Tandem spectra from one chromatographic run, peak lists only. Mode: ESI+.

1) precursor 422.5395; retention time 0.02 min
131.001  55.5%, 149.013  100.0%, 167.024  26.4%, 297.487  14.3%
318.492  18.2%, 376.516  20.2%

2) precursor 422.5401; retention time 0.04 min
98.975  18.3%, 131.001  71.3%, 149.011  100.0%, 167.024  34.5%
331.959  19.4%

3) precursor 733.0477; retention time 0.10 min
131.003  19.0%, 149.014  29.6%, 167.024  29.3%, 377.014  33.7%
602.026  10.9%, 622.028  100.0%, 623.036  11.5%, 644.009  69.6%
645.013  8.7%, 697.989  8.1%

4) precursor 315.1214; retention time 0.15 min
105.034  42.1%, 131.002  13.8%, 149.011  16.8%, 149.060  100.0%
150.064  6.5%, 167.022  5.5%, 175.026  6.1%, 221.035  5.5%
239.044  7.4%

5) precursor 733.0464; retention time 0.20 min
115.037  9.7%, 131.001  29.0%, 149.013  36.9%, 167.024  14.0%
377.017  22.1%, 378.010  7.0%, 386.014  8.1%, 622.028  100.0%
623.030  15.5%, 644.009  66.3%

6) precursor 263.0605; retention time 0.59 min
105.004  20.0%, 114.008  100.0%, 126.007  28.8%, 128.024  28.2%
140.005  51.6%, 154.021  38.0%, 168.018  16.9%, 182.034  26.9%
190.986  20.8%, 208.997  28.3%

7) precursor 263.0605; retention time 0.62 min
100.011  25.8%, 105.003  27.0%, 114.007  100.0%, 126.008  35.5%
128.023  34.6%, 140.006  54.9%, 149.010  23.9%, 154.019  36.4%
182.034  33.7%, 208.999  23.5%

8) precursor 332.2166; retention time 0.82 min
86.098  46.7%, 105.035  23.2%, 130.048  7.8%, 132.101  6.0%
149.060  100.0%, 150.065  7.9%, 163.041  15.3%, 185.165  16.6%
217.118  14.0%, 243.050  6.4%

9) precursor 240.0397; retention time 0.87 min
107.020  10.9%, 111.007  47.9%, 115.039  39.3%, 120.008  20.2%
129.018  70.3%, 133.048  30.0%, 139.003  71.5%, 157.015  15.3%
157.049  100.0%, 158.050  10.3%

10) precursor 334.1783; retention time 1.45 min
86.097  19.5%, 105.033  25.7%, 120.079  10.9%, 136.077  10.0%
149.060  100.0%, 150.063  12.1%, 158.095  10.9%, 172.116  9.3%
199.181  10.5%, 217.133  13.0%

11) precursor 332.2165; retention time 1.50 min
86.097  16.6%, 105.035  23.8%, 149.061  100.0%, 158.098  8.4%
159.076  7.4%, 164.985  9.3%, 184.063  8.3%, 199.059  8.5%
217.128  7.1%, 221.037  14.4%

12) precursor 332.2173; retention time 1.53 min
86.097  29.4%, 105.034  28.3%, 120.083  11.5%, 129.104  9.0%
149.059  100.0%, 150.061  9.8%, 172.121  8.9%, 203.027  8.8%
217.139  10.7%, 221.036  28.6%

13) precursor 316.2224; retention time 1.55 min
86.098  34.7%, 105.034  34.6%, 119.050  12.5%, 147.044  41.3%
149.060  100.0%, 150.063  8.1%, 169.048  36.0%, 169.133  7.6%
186.022  7.3%, 216.124  7.9%

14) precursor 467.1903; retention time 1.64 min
102.057  5.1%, 147.047  6.4%, 166.087  5.3%, 203.024  4.8%
221.036  10.3%, 305.140  6.1%, 449.179  9.3%, 467.189  100.0%

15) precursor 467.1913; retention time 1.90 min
131.001  5.2%, 136.075  5.4%, 137.080  5.6%, 145.034  5.9%
149.011  8.2%, 449.180  8.0%, 467.188  100.0%

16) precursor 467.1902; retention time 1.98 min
131.003  4.9%, 142.083  3.4%, 149.011  5.8%, 449.180  7.1%
450.174  3.8%, 467.190  100.0%

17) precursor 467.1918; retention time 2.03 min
136.077  4.5%, 149.010  4.9%, 287.124  3.7%, 467.191  100.0%

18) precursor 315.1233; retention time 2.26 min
86.097  11.6%, 102.094  5.3%, 105.034  35.1%, 149.013  10.9%
149.060  100.0%, 150.063  14.6%, 159.116  16.8%, 171.152  4.7%
199.181  9.7%

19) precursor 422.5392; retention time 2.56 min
86.097  32.0%, 131.003  71.1%, 136.077  32.5%, 149.013  100.0%
167.020  39.4%, 188.072  36.6%, 393.968  22.3%

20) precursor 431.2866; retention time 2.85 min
72.082  18.7%, 86.097  43.9%, 120.067  9.4%, 171.149  100.0%
172.155  17.7%, 185.164  16.7%, 199.145  72.3%, 213.158  8.6%
215.138  7.9%, 233.150  31.7%

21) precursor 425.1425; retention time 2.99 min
86.095  4.0%, 120.078  4.1%, 131.001  5.5%, 136.077  4.5%
149.012  10.7%, 167.024  5.0%, 173.129  5.4%, 203.102  5.5%
293.113  4.7%, 425.143  100.0%

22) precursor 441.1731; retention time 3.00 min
113.021  3.2%, 136.077  19.9%, 147.078  4.8%, 236.146  3.2%
279.131  3.7%, 439.158  3.4%, 441.174  100.0%

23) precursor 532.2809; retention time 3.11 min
104.054  6.3%, 141.103  7.4%, 169.096  12.2%, 172.117  10.5%
199.107  4.6%, 217.121  100.0%, 218.124  10.7%, 219.131  5.0%
245.132  21.8%, 288.155  26.4%

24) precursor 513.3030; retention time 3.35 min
86.097  14.2%, 183.112  16.0%, 187.108  100.0%, 200.139  20.7%
211.108  11.6%, 228.135  75.2%, 229.139  11.6%, 282.182  8.3%
286.175  7.2%, 327.199  6.9%

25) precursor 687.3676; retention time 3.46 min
203.103  28.1%, 259.104  100.0%, 260.107  11.5%, 327.167  13.7%
344.193  49.9%, 372.188  92.5%, 373.191  18.5%, 440.250  11.8%
457.277  16.4%, 485.273  35.0%

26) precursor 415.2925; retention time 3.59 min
70.067  9.7%, 86.097  74.9%, 157.134  8.6%, 183.150  8.4%
189.124  18.5%, 199.181  66.4%, 200.183  9.6%, 227.176  17.2%
229.156  100.0%, 230.159  13.9%

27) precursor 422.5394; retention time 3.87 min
86.098  12.8%, 120.081  100.0%, 131.001  25.2%, 149.014  80.7%
158.080  34.2%, 167.024  26.2%, 176.091  40.8%, 217.137  17.1%
249.117  13.3%, 420.208  14.4%

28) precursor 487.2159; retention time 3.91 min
70.065  2.7%, 120.082  7.5%, 136.077  3.6%, 185.096  6.1%
200.126  2.6%, 213.088  7.1%, 217.135  3.1%, 229.151  3.3%
335.095  10.9%, 487.216  100.0%

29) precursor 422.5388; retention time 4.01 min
70.066  18.6%, 119.001  21.6%, 120.082  100.0%, 131.000  25.7%
149.013  95.0%, 162.075  17.8%, 167.026  30.9%, 187.144  16.4%
266.083  19.6%, 378.151  17.2%

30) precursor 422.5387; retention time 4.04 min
98.974  32.9%, 116.072  31.5%, 120.077  45.5%, 131.002  100.0%
149.015  71.7%, 160.098  29.7%, 167.022  77.5%, 178.089  32.9%
243.091  43.8%, 331.955  27.0%

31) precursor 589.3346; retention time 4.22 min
70.066  6.1%, 120.081  19.3%, 217.098  15.8%, 229.155  100.0%
230.157  11.9%, 234.124  17.0%, 245.094  11.3%, 262.118  65.0%
263.123  13.3%, 328.223  6.4%

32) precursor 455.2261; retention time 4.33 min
86.097  2.8%, 160.132  2.8%, 273.217  5.2%, 291.160  3.4%
293.173  100.0%, 294.177  15.3%, 455.225  21.4%

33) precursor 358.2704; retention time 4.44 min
72.082  33.4%, 86.098  54.5%, 102.092  7.0%, 146.116  9.8%
160.134  100.0%, 163.076  11.1%, 171.151  61.4%, 173.130  7.7%
185.167  16.7%, 259.205  17.7%

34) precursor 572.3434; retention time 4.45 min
169.133  11.8%, 183.147  25.0%, 211.144  44.3%, 263.140  100.0%
264.142  19.3%, 285.152  11.7%, 296.167  8.3%, 303.164  29.1%
339.113  13.4%, 572.345  10.4%

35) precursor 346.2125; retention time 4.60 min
132.081  12.3%, 143.074  10.8%, 144.080  10.5%, 150.093  9.9%
159.093  22.5%, 172.115  9.4%, 174.093  23.8%, 216.102  100.0%
217.105  11.9%, 233.129  9.7%

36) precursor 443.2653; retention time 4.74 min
70.067  20.1%, 132.083  9.0%, 183.148  19.3%, 211.145  10.0%
216.103  100.0%, 217.106  9.2%, 233.127  59.6%, 299.085  8.9%
330.184  79.9%, 331.185  20.6%

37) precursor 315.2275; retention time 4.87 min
84.082  35.1%, 105.035  41.7%, 126.093  44.3%, 131.003  10.1%
149.012  14.7%, 149.060  100.0%, 150.066  9.5%, 167.022  4.3%
189.124  12.7%, 239.046  5.4%

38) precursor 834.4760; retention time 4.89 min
169.135  13.0%, 235.146  12.0%, 263.139  100.0%, 264.141  19.9%
376.227  11.4%, 459.260  30.4%, 460.267  9.3%, 473.276  9.8%
572.344  25.5%, 834.481  11.1%

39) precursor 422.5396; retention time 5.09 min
86.097  33.8%, 116.982  10.9%, 120.080  50.6%, 131.001  100.0%
134.999  12.0%, 149.013  92.2%, 167.020  35.3%, 223.051  10.9%
233.163  10.4%, 393.966  14.6%

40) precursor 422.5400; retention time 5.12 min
86.098  13.5%, 119.002  21.3%, 120.079  61.7%, 121.087  14.9%
131.000  100.0%, 149.012  80.6%, 160.135  33.7%, 167.023  38.9%
204.968  13.5%, 415.972  14.3%

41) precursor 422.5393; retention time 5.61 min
56.969  14.1%, 131.003  100.0%, 134.993  14.0%, 149.012  94.6%
167.025  65.5%, 331.949  13.0%, 373.965  14.3%, 377.009  14.5%

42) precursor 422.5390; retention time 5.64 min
131.001  100.0%, 149.012  81.1%, 150.016  11.4%, 167.024  44.4%
287.950  18.0%, 331.959  14.2%, 393.975  14.5%, 395.964  10.8%

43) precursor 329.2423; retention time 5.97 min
84.046  17.0%, 105.033  7.2%, 130.047  4.1%, 130.996  7.3%
149.013  9.4%, 149.059  38.0%, 157.097  26.8%, 158.081  100.0%
159.083  3.9%, 172.168  12.4%

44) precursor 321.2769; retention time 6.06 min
127.072  6.8%, 139.074  4.1%, 149.015  2.6%, 209.151  100.0%
210.153  12.3%, 321.278  11.9%

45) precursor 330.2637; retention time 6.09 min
105.034  21.5%, 130.053  5.1%, 131.001  4.9%, 149.012  10.4%
149.060  100.0%, 167.024  6.3%

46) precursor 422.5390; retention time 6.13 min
98.980  15.5%, 119.004  17.1%, 131.001  78.4%, 149.012  100.0%
167.025  64.0%, 245.938  14.2%, 245.982  13.2%, 322.169  13.5%
393.968  15.3%

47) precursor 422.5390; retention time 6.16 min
98.974  10.5%, 112.993  10.6%, 131.003  56.5%, 149.013  100.0%
167.024  46.1%, 413.987  20.0%

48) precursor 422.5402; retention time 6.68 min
98.976  12.6%, 116.987  9.9%, 131.002  47.0%, 149.012  100.0%
167.023  36.5%, 393.979  10.5%

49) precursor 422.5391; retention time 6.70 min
112.991  17.7%, 131.002  65.4%, 149.012  100.0%, 167.021  30.2%
413.970  11.2%, 415.978  16.6%

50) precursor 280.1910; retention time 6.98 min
109.101  5.1%, 150.091  12.0%, 152.106  7.6%, 194.077  7.9%
195.090  20.9%, 196.095  9.2%, 224.127  100.0%, 225.130  14.2%
226.133  4.7%, 280.192  60.2%

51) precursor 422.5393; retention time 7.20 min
131.001  62.9%, 149.012  100.0%, 167.022  66.5%, 242.288  37.1%

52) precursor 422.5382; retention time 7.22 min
131.002  100.0%, 149.011  79.1%, 167.025  72.9%, 242.283  23.0%
393.972  20.0%, 415.973  17.1%

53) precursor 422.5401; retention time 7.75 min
131.002  100.0%, 149.013  99.6%, 167.024  35.8%, 318.491  19.2%

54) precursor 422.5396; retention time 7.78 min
89.059  37.5%, 131.002  95.4%, 133.088  26.4%, 149.012  100.0%
167.022  50.4%, 239.151  32.3%

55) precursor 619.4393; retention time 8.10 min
393.971  18.8%, 413.978  12.8%, 415.973  13.1%, 455.990  20.4%
475.994  22.1%, 477.990  42.5%, 540.007  100.0%, 541.009  9.3%
558.018  35.4%, 619.441  64.9%

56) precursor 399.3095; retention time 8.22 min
175.016  24.5%, 193.025  4.4%, 231.076  12.4%, 399.308  100.0%

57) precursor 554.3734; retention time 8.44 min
123.113  4.6%, 283.263  6.8%, 340.321  11.1%, 341.320  5.5%
554.375  100.0%

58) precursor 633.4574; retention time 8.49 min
353.268  4.4%, 633.457  100.0%

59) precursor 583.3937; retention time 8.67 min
389.252  3.9%, 558.015  4.0%, 580.388  3.9%, 583.394  100.0%

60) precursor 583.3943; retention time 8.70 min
447.304  3.4%, 558.018  5.2%, 580.386  4.3%, 583.391  100.0%

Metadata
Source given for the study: food metagenome
Instrument: maXis
Method: dilution 1x
Material: sauvignon blanc
Dataset: GFOP - subsets - Qemistree
MassIVE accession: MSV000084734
